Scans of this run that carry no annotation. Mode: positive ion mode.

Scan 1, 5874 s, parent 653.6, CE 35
"m/z","Intensity"
"635.5","9999"
"383.3","1771"
"401.3","886"
"403.4","791"
"387.3","576"
"201.0","501"
"471.5","471"
"215.1","432"
"323.4","427"
"389.3","407"
"341.2","404"
"609.6","356"
"205.1","287"
"313.2","280"
"333.3","273"
"407.0","273"
"593.5","273"
"443.5","250"
"618.5","246"
"187.1","230"
"355.2","225"
"636.9","219"

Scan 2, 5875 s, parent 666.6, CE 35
"m/z","Intensity"
"650.4","9999"
"601.3","2920"
"610.5","1628"
"590.0","1564"
"591.4","1312"
"651.5","1299"
"632.7","1258"
"237.2","1224"
"606.6","1185"
"640.8","1111"
"390.8","1097"
"626.1","1096"
"498.1","1003"
"380.1","999"
"605.6","992"
"547.3","953"
"424.4","951"
"633.4","947"
"433.2","919"
"445.4","915"
"258.9","807"
"619.3","788"

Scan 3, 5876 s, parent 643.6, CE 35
"m/z","Intensity"
"626.3","9999"
"627.3","6635"
"335.5","5878"
"598.1","4099"
"608.2","3711"
"336.6","3554"
"459.2","3051"
"337.4","2466"
"389.6","1994"
"436.5","1893"
"382.3","1871"
"595.5","1866"
"365.3","1600"
"601.5","1581"
"609.3","1578"
"603.0","1573"
"437.8","1510"
"370.5","1418"
"542.5","1396"
"541.2","1310"
"469.5","1296"
"613.1","1269"

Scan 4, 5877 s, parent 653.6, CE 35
"m/z","Intensity"
"635.5","9999"
"383.4","1776"
"401.0","1406"
"403.3","923"
"636.3","768"
"389.3","665"
"387.4","599"
"371.3","559"
"265.1","534"
"439.5","457"
"323.3","435"
"579.3","411"
"599.6","406"
"369.2","402"
"549.2","382"
"219.0","377"
"617.8","373"
"205.0","369"
"455.2","367"
"350.6","352"
"201.0","341"
"595.6","318"

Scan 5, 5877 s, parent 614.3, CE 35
"m/z","Intensity"
"597.3","9999"
"596.1","4587"
"415.2","2966"
"595.4","1802"
"552.3","1313"
"572.3","1214"
"333.5","1147"
"386.7","1095"
"465.3","1004"
"568.1","977"
"307.4","911"
"439.3","879"
"564.8","835"
"327.4","820"
"484.0","799"
"570.8","784"
"579.3","732"
"456.2","716"
"455.5","681"
"573.1","623"
"586.2","607"
"421.0","599"

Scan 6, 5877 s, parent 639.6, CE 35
"m/z","Intensity"
"389.4","9999"
"622.6","6860"
"621.5","6030"
"390.4","5532"
"406.8","3908"
"387.2","3747"
"611.4","2372"
"369.3","2319"
"333.4","2231"
"388.4","2186"
"371.3","1699"
"612.6","1699"
"407.8","1557"
"605.4","1540"
"282.4","1299"
"370.2","1111"
"430.2","1003"
"594.4","876"
"604.5","811"
"591.1","802"
"372.2","782"
"623.4","778"

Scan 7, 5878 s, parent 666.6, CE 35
"m/z","Intensity"
"650.5","9999"
"633.4","5981"
"651.6","4194"
"605.3","2876"
"415.4","2477"
"601.5","2398"
"632.2","2012"
"619.3","1982"
"623.4","1976"
"635.1","1871"
"385.1","1714"
"610.8","1648"
"627.0","1611"
"608.4","1568"
"283.4","1489"
"278.2","1391"
"279.3","1363"
"583.5","1343"
"389.4","1302"
"577.4","1296"
"233.5","1258"
"347.3","1233"

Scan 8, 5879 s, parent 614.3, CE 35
"m/z","Intensity"
"597.4","9999"
"596.3","7465"
"307.4","3342"
"567.6","2822"
"571.8","1749"
"370.4","1655"
"333.5","1579"
"336.7","1575"
"577.1","1527"
"546.6","1488"
"579.1","1442"
"237.3","1438"
"427.2","1435"
"551.3","1379"
"433.5","1352"
"509.2","1311"
"399.2","1276"
"486.4","1257"
"578.1","1255"
"540.7","1210"
"263.4","1199"
"498.6","1150"

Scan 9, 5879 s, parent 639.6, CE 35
"m/z","Intensity"
"622.5","9999"
"389.3","6357"
"407.0","5512"
"621.9","4755"
"333.3","4555"
"390.4","4274"
"623.4","2663"
"407.9","2363"
"387.2","2318"
"371.3","2295"
"369.3","2175"
"612.5","2035"
"370.5","1844"
"388.2","1758"
"405.1","1311"
"594.7","1277"
"372.4","1244"
"477.4","969"
"611.7","882"
"359.4","873"
"204.9","816"
"513.3","757"

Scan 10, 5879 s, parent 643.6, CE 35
"m/z","Intensity"
"626.2","9999"
"608.4","5522"
"459.2","4514"
"627.0","4231"
"609.3","2724"
"335.6","2722"
"336.3","2474"
"523.3","2199"
"337.4","2020"
"595.4","1813"
"581.5","1589"
"572.5","1307"
"327.6","1301"
"473.1","1224"
"361.5","1199"
"600.7","1108"
"544.5","1072"
"570.6","1067"
"515.8","1058"
"489.5","1037"
"575.1","972"
"566.1","954"

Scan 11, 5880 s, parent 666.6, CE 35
"m/z","Intensity"
"650.2","9999"
"650.9","7748"
"311.3","4658"
"633.5","3803"
"294.7","3281"
"652.5","2883"
"591.6","2524"
"632.9","2500"
"578.6","2044"
"605.0","1914"
"219.1","1885"
"475.5","1828"
"374.2","1822"
"408.2","1806"
"651.7","1741"
"615.1","1725"
"446.3","1684"
"572.5","1654"
"357.2","1609"
"583.7","1593"
"323.1","1543"
"283.2","1507"

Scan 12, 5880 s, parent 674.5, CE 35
"m/z","Intensity"
"656.3","9999"
"657.3","6176"
"655.6","3962"
"628.0","3667"
"638.1","2805"
"519.6","2800"
"588.7","2368"
"457.6","2341"
"620.5","2232"
"607.2","2204"
"583.6","2013"
"629.6","1795"
"360.1","1771"
"615.1","1743"
"375.5","1633"
"370.4","1528"
"323.5","1526"
"638.9","1438"
"342.2","1352"
"337.2","1346"
"459.3","1319"
"628.6","1304"

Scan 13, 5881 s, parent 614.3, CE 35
"m/z","Intensity"
"597.2","9999"
"596.6","3659"
"595.6","1601"
"307.7","1570"
"579.2","1466"
"533.5","1456"
"367.1","1401"
"568.4","1158"
"565.3","1142"
"415.3","1136"
"426.2","1127"
"576.2","1108"
"561.6","1091"
"301.5","1045"
"567.6","1018"
"331.0","972"
"379.2","892"
"381.5","791"
"323.8","761"
"360.4","760"
"547.0","759"
"202.3","756"

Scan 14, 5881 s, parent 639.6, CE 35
"m/z","Intensity"
"622.5","9999"
"389.3","5859"
"390.2","4602"
"621.6","4497"
"407.0","3847"
"387.3","2942"
"333.4","1998"
"408.1","1922"
"371.3","1725"
"611.5","1611"
"369.3","1407"
"623.7","1161"
"612.7","1152"
"370.5","1086"
"388.5","1069"
"605.4","807"
"204.9","785"
"594.4","756"
"372.5","687"
"411.0","678"
"511.1","678"
"609.6","600"

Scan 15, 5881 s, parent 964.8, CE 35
"m/z","Intensity"
"946.4","9999"
"637.6","8857"
"745.8","8251"
"582.4","7363"
"501.5","6830"
"566.4","5893"
"588.4","5873"
"911.5","5385"
"593.3","5097"
"479.2","5014"
"571.4","4934"
"710.4","4743"
"381.1","4731"
"701.3","4729"
"804.3","4265"
"698.6","4126"
"517.3","4116"
"910.2","3891"
"849.7","3706"
"530.6","3252"
"372.2","3034"
"709.7","2685"

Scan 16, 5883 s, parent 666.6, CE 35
"m/z","Intensity"
"649.5","9999"
"406.9","2632"
"632.5","2423"
"631.3","2295"
"457.5","2037"
"650.4","1754"
"603.2","1699"
"605.6","1684"
"607.6","1474"
"439.4","1415"
"389.6","1378"
"357.3","1267"
"190.9","1200"
"561.5","1150"
"453.2","1148"
"636.3","1111"
"473.2","926"
"363.8","917"
"261.1","893"
"284.7","893"
"639.4","880"
"599.8","861"

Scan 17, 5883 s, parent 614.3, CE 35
"m/z","Intensity"
"597.4","9999"
"596.5","5493"
"307.4","2629"
"579.1","2595"
"595.7","2593"
"572.2","2474"
"569.1","2241"
"333.6","1472"
"573.1","1451"
"267.1","1266"
"568.2","1181"
"578.1","1173"
"543.4","1039"
"550.4","1008"
"385.3","992"
"583.5","968"
"305.4","967"
"565.4","965"
"547.0","959"
"317.0","924"
"607.6","920"
"357.2","842"

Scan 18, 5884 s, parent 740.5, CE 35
"m/z","Intensity"
"599.6","9999"
"598.4","2030"
"722.1","1003"
"677.5","358"
"705.2","290"
"679.5","246"
"722.9","231"
"708.7","215"
"382.1","188"
"666.6","177"
"557.1","161"
"740.6","152"
"565.4","148"
"399.2","146"
"695.6","144"
"350.2","140"
"397.7","135"
"369.2","129"
"336.1","127"
"616.5","124"
"649.7","116"
"503.5","115"

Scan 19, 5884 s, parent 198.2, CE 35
"m/z","Intensity"
"82.9","9999"
"96.9","9750"
"120.9","6342"
"80.9","6127"
"106.9","5844"
"114.0","4958"
"95.0","4777"
"92.8","4729"
"68.9","4426"
"110.9","4167"
"100.0","3869"
"128.1","2876"
"71.9","2534"
"78.9","2440"
"109.0","2387"
"86.0","2304"
"125.1","1952"
"180.1","1949"
"163.1","1903"
"135.1","1691"
"71.0","1308"
"66.8","1290"

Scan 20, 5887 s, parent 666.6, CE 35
"m/z","Intensity"
"649.4","9999"
"593.2","2551"
"311.5","2088"
"605.6","2036"
"639.6","1672"
"432.8","1459"
"417.4","1355"
"431.3","1240"
"632.5","1159"
"459.9","1085"
"555.4","1078"
"328.9","1050"
"437.4","1044"
"537.0","1005"
"624.9","1003"
"621.8","958"
"457.6","934"
"635.7","889"
"533.6","874"
"411.3","865"
"461.2","845"
"493.4","831"

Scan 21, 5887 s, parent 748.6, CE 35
"m/z","Intensity"
"730.5","9999"
"731.1","8261"
"729.4","5717"
"712.7","5078"
"521.5","3183"
"674.3","3025"
"426.7","2293"
"675.0","2214"
"556.3","2102"
"643.8","1875"
"234.9","1810"
"664.3","1786"
"489.0","1604"
"383.4","1522"
"572.7","1490"
"706.4","1448"
"454.8","1409"
"703.9","1378"
"227.1","1355"
"543.4","1341"
"691.6","1341"
"663.7","1329"

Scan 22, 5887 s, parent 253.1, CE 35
"m/z","Intensity"
"151.0","9999"
"235.1","4877"
"253.0","4560"
"225.1","2688"
"238.1","2149"
"129.0","1764"
"195.1","1073"
"177.0","972"
"167.0","873"
"193.2","749"
"207.1","724"
"217.2","701"
"111.0","597"
"211.2","543"
"179.2","503"
"108.8","460"
"175.2","448"
"151.9","445"
"141.1","417"
"185.0","373"
"197.0","352"
"205.2","342"

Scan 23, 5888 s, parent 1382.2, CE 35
"m/z","Intensity"
"1349.8","9999"
"1363.6","9579"
"1022.9","8310"
"783.7","3806"
"1107.5","3755"
"765.2","3545"
"1109.5","3420"
"1358.2","2693"

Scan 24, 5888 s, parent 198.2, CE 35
"m/z","Intensity"
"82.8","9999"
"96.9","9643"
"94.9","5473"
"120.9","5312"
"106.9","5209"
"80.9","4902"
"68.9","4848"
"114.0","4221"
"92.9","4087"
"110.9","3652"
"99.9","3086"
"180.0","2888"
"125.1","2785"
"72.0","2348"
"128.0","2203"
"66.9","2192"
"163.1","2169"
"85.9","2127"
"109.0","2003"
"78.9","1913"
"135.0","1420"
"138.1","1127"

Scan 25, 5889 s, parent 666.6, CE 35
"m/z","Intensity"
"649.1","9999"
"648.2","9135"
"608.5","4882"
"630.5","4326"
"620.3","3423"
"606.4","3242"
"311.4","2590"
"603.4","2355"
"632.5","2221"
"617.4","2065"
"491.3","1825"
"559.3","1755"
"643.0","1632"
"295.3","1571"
"350.1","1427"
"588.2","1344"
"207.1","1219"
"460.7","1214"
"329.0","1203"
"581.8","1185"
"379.4","1177"
"299.2","1141"

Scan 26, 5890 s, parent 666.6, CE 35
"m/z","Intensity"
"649.8","9999"
"649.0","5649"
"417.3","2851"
"607.3","2514"
"365.4","2309"
"631.6","2251"
"579.6","1913"
"389.4","1910"
"505.1","1835"
"369.3","1759"
"613.8","1570"
"279.3","1544"
"247.0","1390"
"469.5","1379"
"604.1","1273"
"255.3","1245"
"621.1","1187"
"345.3","1174"
"481.3","1072"
"564.7","1042"
"415.4","1042"
"457.5","990"

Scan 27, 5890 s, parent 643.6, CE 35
"m/z","Intensity"
"335.5","9999"
"625.3","6762"
"334.7","1900"
"626.2","1765"
"583.5","1738"
"554.3","1039"
"308.4","1035"
"597.0","1011"
"388.8","961"
"523.5","914"
"585.6","914"
"429.2","878"
"336.3","850"
"569.2","847"
"355.3","814"
"590.3","803"
"441.1","753"
"296.8","739"
"511.1","723"
"353.3","668"
"415.6","639"
"325.3","637"

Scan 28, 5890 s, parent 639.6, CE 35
"m/z","Intensity"
"389.3","9999"
"621.5","8544"
"407.1","5912"
"611.5","2290"
"387.3","2231"
"371.2","1848"
"369.3","1164"
"406.4","1093"
"219.0","795"
"593.6","708"
"622.5","699"
"205.1","629"
"603.8","539"
"564.7","450"
"467.2","410"
"603.0","388"
"550.8","376"
"430.1","360"
"555.2","356"
"187.1","346"
"563.4","330"
"203.0","323"

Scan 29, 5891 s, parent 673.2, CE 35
"m/z","Intensity"
"654.5","9999"
"655.5","5117"
"637.3","2229"
"613.7","1476"
"417.2","1174"
"583.7","1167"
"349.4","1147"
"568.0","1065"
"363.5","1051"
"519.4","1003"
"599.4","910"
"425.4","907"
"609.7","865"
"279.2","857"
"627.9","840"
"473.6","801"
"652.8","787"
"406.1","760"
"572.5","756"
"565.1","743"
"380.3","729"
"440.2","716"

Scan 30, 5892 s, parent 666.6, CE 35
"m/z","Intensity"
"648.3","9999"
"606.2","3374"
"631.5","2827"
"649.5","2759"
"595.8","2074"
"576.6","1910"
"609.7","1854"
"542.2","1705"
"599.4","1681"
"610.7","1522"
"630.4","1498"
"412.1","1472"
"596.4","1427"
"608.5","1412"
"564.5","1365"
"536.6","1357"
"617.3","1306"
"577.7","1289"
"313.2","1150"
"415.4","982"
"381.1","976"
"336.3","961"

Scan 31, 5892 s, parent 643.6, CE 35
"m/z","Intensity"
"625.4","9999"
"335.5","6469"
"336.6","2946"
"626.4","1518"
"403.4","1238"
"553.1","1214"
"571.5","1190"
"425.2","1068"
"267.4","1066"
"555.5","1005"
"308.4","983"
"389.6","935"
"569.5","917"
"597.9","859"
"303.6","857"
"643.8","846"
"409.6","829"
"341.2","829"
"511.2","806"
"372.0","793"
"489.1","789"
"563.8","745"

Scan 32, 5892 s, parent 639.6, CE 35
"m/z","Intensity"
"621.5","9999"
"389.2","6982"
"407.2","3027"
"387.3","2445"
"611.5","2250"
"371.3","1777"
"406.5","1301"
"603.5","791"
"369.2","708"
"205.0","659"
"283.2","554"
"604.9","539"
"333.4","506"
"447.2","468"
"372.9","415"
"555.4","394"
"351.3","382"
"359.2","370"
"301.2","370"
"430.1","360"
"233.0","354"
"589.7","339"

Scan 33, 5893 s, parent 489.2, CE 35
"m/z","Intensity"
"471.3","9999"
"383.3","7446"
"293.2","4650"
"470.4","4636"
"229.1","3047"
"401.3","2541"
"431.4","2481"
"209.2","2060"
"265.0","1970"
"365.2","1910"
"415.1","1791"
"369.2","1764"
"327.1","1510"
"141.0","1503"
"231.1","1321"
"268.1","1284"
"301.0","1152"
"203.0","1114"
"266.8","997"
"247.0","995"
"215.2","983"
"307.3","961"

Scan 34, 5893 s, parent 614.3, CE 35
"m/z","Intensity"
"597.3","9999"
"596.4","5122"
"595.7","2488"
"567.5","1819"
"572.4","1739"
"578.3","1730"
"509.8","1669"
"573.4","1489"
"579.2","1484"
"547.5","1439"
"525.6","1374"
"310.1","1337"
"473.3","1103"
"308.3","1006"
"415.4","997"
"307.4","962"
"568.6","936"
"484.6","895"
"582.9","891"
"309.2","873"
"469.7","806"
"569.6","751"

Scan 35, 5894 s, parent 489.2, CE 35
"m/z","Intensity"
"383.2","9999"
"471.4","6337"
"293.1","6269"
"369.2","5429"
"229.1","4555"
"265.2","3491"
"246.9","2729"
"209.0","2480"
"443.4","2274"
"207.1","2043"
"415.1","1765"
"431.4","1728"
"203.1","1710"
"263.0","1407"
"269.0","1356"
"217.0","1190"
"470.3","1108"
"197.0","1089"
"283.1","1083"
"173.0","1036"
"255.1","928"
"215.2","815"

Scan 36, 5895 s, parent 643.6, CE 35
"m/z","Intensity"
"625.4","9999"
"335.4","7421"
"336.5","2228"
"555.4","1681"
"597.4","1568"
"334.8","1548"
"583.4","1428"
"643.7","1128"
"579.2","1068"
"594.4","1032"
"370.8","969"
"626.4","888"
"381.2","856"
"371.8","823"
"569.2","805"
"409.2","742"
"308.5","720"
"462.4","716"
"546.2","668"
"562.3","661"
"269.5","603"
"513.5","598"

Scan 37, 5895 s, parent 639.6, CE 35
"m/z","Intensity"
"621.5","9999"
"389.3","8588"
"407.1","4301"
"611.6","2204"
"406.3","2058"
"387.3","1717"
"369.3","1276"
"371.2","1229"
"519.3","742"
"341.3","677"
"622.5","647"
"563.3","637"
"391.0","558"
"386.6","453"
"639.5","453"
"593.1","431"
"581.4","430"
"451.3","429"
"373.4","414"
"603.3","411"
"205.1","392"
"590.1","371"

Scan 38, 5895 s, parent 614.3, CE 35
"m/z","Intensity"
"597.3","9999"
"596.6","4267"
"573.2","2614"
"307.3","2413"
"595.4","2047"
"564.7","1784"
"578.1","1142"
"453.2","1081"
"533.0","1074"
"526.4","954"
"550.9","856"
"333.2","818"
"353.4","792"
"309.2","772"
"547.4","750"
"572.3","718"
"531.5","696"
"355.0","681"
"484.1","657"
"214.9","630"
"425.6","630"
"520.3","613"

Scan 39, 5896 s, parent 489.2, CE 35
"m/z","Intensity"
"369.2","9999"
"383.2","9774"
"229.0","9135"
"293.1","8744"
"471.5","8471"
"209.2","4924"
"265.2","4821"
"431.0","3327"
"247.2","3132"
"401.1","2978"
"470.6","2851"
"233.0","2810"
"255.2","2756"
"207.1","2549"
"443.4","2337"
"157.0","2253"
"185.1","1971"
"445.4","1754"
"172.9","1446"
"341.2","1407"
"363.5","1346"
"377.4","1232"

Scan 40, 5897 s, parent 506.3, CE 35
"m/z","Intensity"
"487.5","9999"
"488.6","9950"
"489.5","5410"
"469.6","2259"
"448.4","2243"
"447.2","2157"
"408.3","2076"
"435.0","1811"
"236.2","1704"
"478.4","1683"
"506.5","1564"
"405.6","1557"
"449.4","1500"
"335.2","1404"
"289.2","1396"
"178.9","1349"
"470.4","1341"
"446.5","1311"
"296.2","1285"
"205.2","1233"
"439.7","1196"
"311.4","1037"

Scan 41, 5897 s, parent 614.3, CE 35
"m/z","Intensity"
"597.4","9999"
"596.5","6240"
"572.3","5844"
"595.5","4851"
"578.8","3247"
"415.2","3156"
"568.2","2546"
"583.4","1726"
"306.2","1489"
"307.5","1405"
"308.5","1152"
"384.9","1061"
"428.5","1046"
"529.4","947"
"365.1","940"
"582.4","909"
"398.4","771"
"406.7","719"
"489.7","670"
"331.4","657"
"386.3","643"
"460.0","620"

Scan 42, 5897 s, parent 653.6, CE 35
"m/z","Intensity"
"635.5","9999"
"383.3","3310"
"401.2","1974"
"201.0","1396"
"407.0","1167"
"369.5","927"
"439.3","915"
"371.3","677"
"265.3","649"
"389.1","605"
"387.3","589"
"636.3","585"
"215.1","578"
"323.3","543"
"607.2","531"
"443.5","472"
"437.3","439"
"367.4","435"
"617.2","426"
"403.3","425"
"609.8","408"
"341.3","397"

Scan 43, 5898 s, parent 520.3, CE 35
"m/z","Intensity"
"489.2","9999"
"502.4","2827"
"369.2","1582"
"488.5","1393"
"296.3","1362"
"501.4","1288"
"270.4","1141"
"503.5","781"
"462.4","477"
"431.1","422"
"297.2","422"
"461.5","404"
"383.1","381"
"474.4","379"
"483.7","324"
"298.3","289"
"253.3","274"
"485.3","230"
"193.0","225"
"239.8","224"
"471.4","221"
"173.1","218"

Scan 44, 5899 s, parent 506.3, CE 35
"m/z","Intensity"
"487.4","9999"
"488.3","7133"
"417.7","4421"
"350.2","3342"
"296.3","3308"
"447.3","3205"
"461.3","2676"
"256.5","2612"
"472.6","2580"
"448.6","2571"
"360.4","2517"
"379.0","2258"
"278.4","1794"
"237.1","1766"
"475.6","1462"
"283.2","1443"
"321.5","1434"
"405.5","1262"
"408.4","1184"
"374.2","1128"
"176.1","1092"
"198.1","1066"

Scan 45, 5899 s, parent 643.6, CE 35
"m/z","Intensity"
"626.2","9999"
"627.0","8651"
"335.4","8070"
"608.3","7084"
"459.4","6821"
"336.4","6708"
"609.2","4609"
"337.7","4218"
"627.6","3884"
"581.4","2118"
"577.0","2088"
"389.5","1985"
"595.2","1957"
"312.3","1938"
"614.8","1898"
"198.1","1803"
"599.4","1787"
"616.8","1787"
"352.8","1709"
"513.5","1704"
"598.7","1593"
"582.5","1509"

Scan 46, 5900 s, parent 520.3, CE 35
"m/z","Intensity"
"489.2","9999"
"502.4","1924"
"296.4","1341"
"501.6","1245"
"462.2","747"
"383.2","743"
"461.3","634"
"368.8","619"
"369.4","547"
"270.4","490"
"297.4","450"
"307.7","422"
"241.2","410"
"470.7","377"
"478.7","358"
"445.3","344"
"265.1","343"
"446.1","327"
"402.6","303"
"293.2","285"
"300.2","271"
"389.1","263"

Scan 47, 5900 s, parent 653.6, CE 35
"m/z","Intensity"
"635.6","9999"
"383.4","3078"
"401.2","1553"
"634.9","1489"
"389.4","1390"
"403.3","1106"
"200.9","923"
"323.4","915"
"636.6","726"
"406.7","682"
"369.1","640"
"603.6","638"
"599.7","620"
"214.9","576"
"359.2","537"
"387.4","505"
"299.4","485"
"363.3","480"
"453.5","479"
"351.2","465"
"355.2","434"
"219.1","415"

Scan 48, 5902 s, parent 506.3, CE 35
"m/z","Intensity"
"487.6","9999"
"488.6","9301"
"448.3","4270"
"469.2","3486"
"223.1","3359"
"489.3","2486"
"442.8","2375"
"421.6","2192"
"446.8","2086"
"460.6","2009"
"256.4","1936"
"471.0","1810"
"411.1","1797"
"339.4","1767"
"391.5","1636"
"482.9","1492"
"351.2","1459"
"238.6","1404"
"432.2","1361"
"283.2","1356"
"419.3","1273"
"160.8","1267"

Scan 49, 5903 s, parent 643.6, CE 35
"m/z","Intensity"
"626.3","9999"
"627.5","6113"
"335.5","2607"
"459.3","2505"
"608.6","2258"
"337.4","2070"
"595.2","1297"
"586.2","1294"
"363.3","1277"
"417.5","1277"
"542.1","1157"
"336.5","1157"
"584.5","1067"
"365.0","959"
"594.3","917"
"307.2","842"
"520.2","821"
"526.2","821"
"605.6","799"
"490.5","765"
"225.9","757"
"535.5","757"

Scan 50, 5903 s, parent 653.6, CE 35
"m/z","Intensity"
"635.5","9999"
"383.4","2527"
"401.3","1539"
"389.4","1311"
"403.4","1093"
"371.3","897"
"355.2","866"
"599.6","808"
"579.3","773"
"215.0","702"
"369.4","687"
"200.9","676"
"327.3","590"
"387.3","504"
"443.6","463"
"567.3","456"
"618.8","453"
"313.2","450"
"191.0","435"
"229.1","432"
"247.2","405"
"636.5","403"

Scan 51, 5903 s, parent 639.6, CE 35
"m/z","Intensity"
"622.5","9999"
"621.6","7953"
"282.3","6313"
"594.7","6279"
"390.3","5429"
"389.3","5302"
"406.9","4318"
"611.5","3418"
"408.0","3274"
"387.1","2810"
"371.4","2433"
"612.6","1782"
"623.5","1731"
"265.4","1411"
"333.5","1405"
"372.3","1383"
"605.1","1310"
"205.0","1194"
"604.2","1158"
"369.4","981"
"219.0","936"
"335.4","927"

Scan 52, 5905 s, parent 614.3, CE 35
"m/z","Intensity"
"597.3","9999"
"596.3","2927"
"415.4","1742"
"595.4","1614"
"307.5","984"
"501.3","824"
"333.3","659"
"564.9","616"
"578.4","594"
"361.5","575"
"572.3","515"
"440.1","507"
"327.1","488"
"554.0","476"
"523.7","461"
"388.8","452"
"335.2","450"
"570.8","444"
"568.6","443"
"426.2","438"
"579.3","432"
"271.3","431"

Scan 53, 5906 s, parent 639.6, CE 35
"m/z","Intensity"
"622.5","9999"
"621.6","9384"
"282.3","8432"
"594.7","8178"
"389.3","7411"
"407.0","6010"
"390.3","4433"
"611.5","3440"
"408.0","3408"
"371.6","2707"
"612.6","2390"
"623.4","2185"
"369.3","1665"
"370.8","1484"
"247.2","1346"
"335.6","1163"
"359.3","1138"
"333.5","1089"
"205.0","1062"
"372.6","1002"
"387.2","985"
"249.2","804"

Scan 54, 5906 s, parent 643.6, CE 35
"m/z","Intensity"
"627.2","9999"
"626.2","4018"
"336.6","3098"
"335.5","2263"
"608.0","2186"
"459.2","2126"
"609.1","1854"
"337.4","1433"
"595.2","1009"
"592.8","917"
"503.3","915"
"447.3","771"
"612.8","763"
"334.6","738"
"590.4","727"
"416.2","678"
"548.0","675"
"538.4","652"
"277.2","652"
"584.3","637"
"493.1","615"
"400.7","573"

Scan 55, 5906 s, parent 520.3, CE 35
"m/z","Intensity"
"489.2","9999"
"296.4","6313"
"501.4","3474"
"502.3","3186"
"461.4","2695"
"295.6","1948"
"270.2","1782"
"297.2","1459"
"456.7","1343"
"263.2","1207"
"269.3","1027"
"267.1","903"
"484.1","892"
"472.6","851"
"503.1","804"
"318.3","759"
"356.4","702"
"307.4","586"
"473.5","577"
"462.6","563"
"383.3","555"
"445.3","555"

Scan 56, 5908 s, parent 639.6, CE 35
"m/z","Intensity"
"594.6","9999"
"282.4","9066"
"622.4","6860"
"389.3","5278"
"621.5","5073"
"390.3","3332"
"371.2","2946"
"333.3","2715"
"407.9","2602"
"406.9","2529"
"611.5","1988"
"387.1","1710"
"612.6","1710"
"369.3","1597"
"388.2","1546"
"591.2","1261"
"372.3","967"
"265.3","906"
"201.2","828"
"312.7","778"
"188.9","657"
"223.0","550"

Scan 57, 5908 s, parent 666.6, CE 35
"m/z","Intensity"
"650.7","9999"
"632.7","3103"
"389.2","2878"
"311.4","2759"
"404.5","2169"
"637.5","2037"
"580.4","1985"
"520.4","1930"
"619.1","1913"
"469.4","1896"
"269.2","1743"
"587.4","1689"
"619.7","1639"
"624.5","1597"
"406.8","1589"
"578.0","1549"
"607.8","1394"
"458.5","1291"
"440.5","1276"
"633.4","1240"
"596.3","1235"
"604.9","1225"

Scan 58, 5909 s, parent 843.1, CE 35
"m/z","Intensity"
"824.2","9999"
"647.5","9032"
"825.3","8402"
"782.3","8251"
"686.9","7397"
"533.6","6196"
"349.4","5678"
"770.6","5502"
"785.8","4689"
"423.3","4502"
"397.2","4233"
"376.1","3960"
"346.3","3942"
"439.5","3750"
"769.4","3554"
"811.5","3493"
"809.6","3457"
"541.3","3423"
"699.8","3423"
"664.6","3379"
"441.4","3313"
"696.7","3208"

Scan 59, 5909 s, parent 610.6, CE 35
"m/z","Intensity"
"592.5","9999"
"355.1","2842"
"574.5","1715"
"593.6","1521"
"575.3","1493"
"560.8","1402"
"543.4","1379"
"561.5","1294"
"283.4","1150"
"565.4","1049"
"267.1","937"
"348.9","895"
"407.3","871"
"580.6","820"
"500.9","815"
"594.3","797"
"550.3","690"
"583.8","688"
"310.2","686"
"422.4","674"
"357.8","671"
"469.3","589"

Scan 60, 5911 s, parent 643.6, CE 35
"m/z","Intensity"
"627.4","9999"
"626.3","3996"
"459.2","2448"
"608.4","1240"
"265.2","1195"
"337.3","906"
"407.4","712"
"609.8","708"
"583.4","583"
"355.2","525"
"577.3","507"
"519.4","502"
"372.0","490"
"317.2","487"
"336.5","479"
"357.2","463"
"598.7","461"
"335.2","455"
"643.8","451"
"309.3","440"
"549.2","438"
"257.2","429"

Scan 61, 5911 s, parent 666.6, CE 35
"m/z","Intensity"
"650.3","9999"
"651.5","2934"
"417.3","1835"
"586.6","1802"
"523.5","1617"
"587.4","1609"
"597.8","1283"
"432.0","1178"
"538.3","1139"
"636.2","1116"
"623.4","1052"
"559.7","1031"
"271.1","1004"
"569.7","973"
"415.6","955"
"645.8","917"
"627.3","858"
"389.5","818"
"311.3","803"
"639.3","795"
"568.3","793"
"622.6","773"

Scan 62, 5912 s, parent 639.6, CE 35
"m/z","Intensity"
"623.5","9999"
"595.6","8954"
"408.9","6786"
"622.7","6210"
"391.4","5800"
"283.3","5283"
"390.6","4563"
"282.4","4394"
"333.4","3977"
"407.8","3444"
"389.5","2453"
"388.5","2391"
"371.3","2308"
"612.6","2230"
"373.2","2068"
"594.9","1961"
"335.5","1803"
"372.0","1734"
"599.7","1716"
"467.3","1642"
"370.1","1584"
"613.7","1520"

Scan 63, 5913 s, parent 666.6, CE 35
"m/z","Intensity"
"649.5","9999"
"407.0","2683"
"255.0","1487"
"650.7","1338"
"417.4","1332"
"579.3","1289"
"625.7","1174"
"563.3","1022"
"652.0","861"
"636.5","793"
"375.3","782"
"618.6","744"
"312.8","742"
"620.7","734"
"437.0","726"
"389.4","684"
"613.5","657"
"335.2","632"
"621.3","604"
"603.5","600"
"495.0","544"
"401.4","533"

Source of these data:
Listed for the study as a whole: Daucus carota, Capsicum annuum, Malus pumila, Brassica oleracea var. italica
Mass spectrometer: LTQ-FT (Thermo Fisher Scientific)
Run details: organism: Malus pumila; isolate: KDRI2022_SE62_KP001; tissue: fruit
Dataset: LC-MS analysis of 15 vegetables and fruits
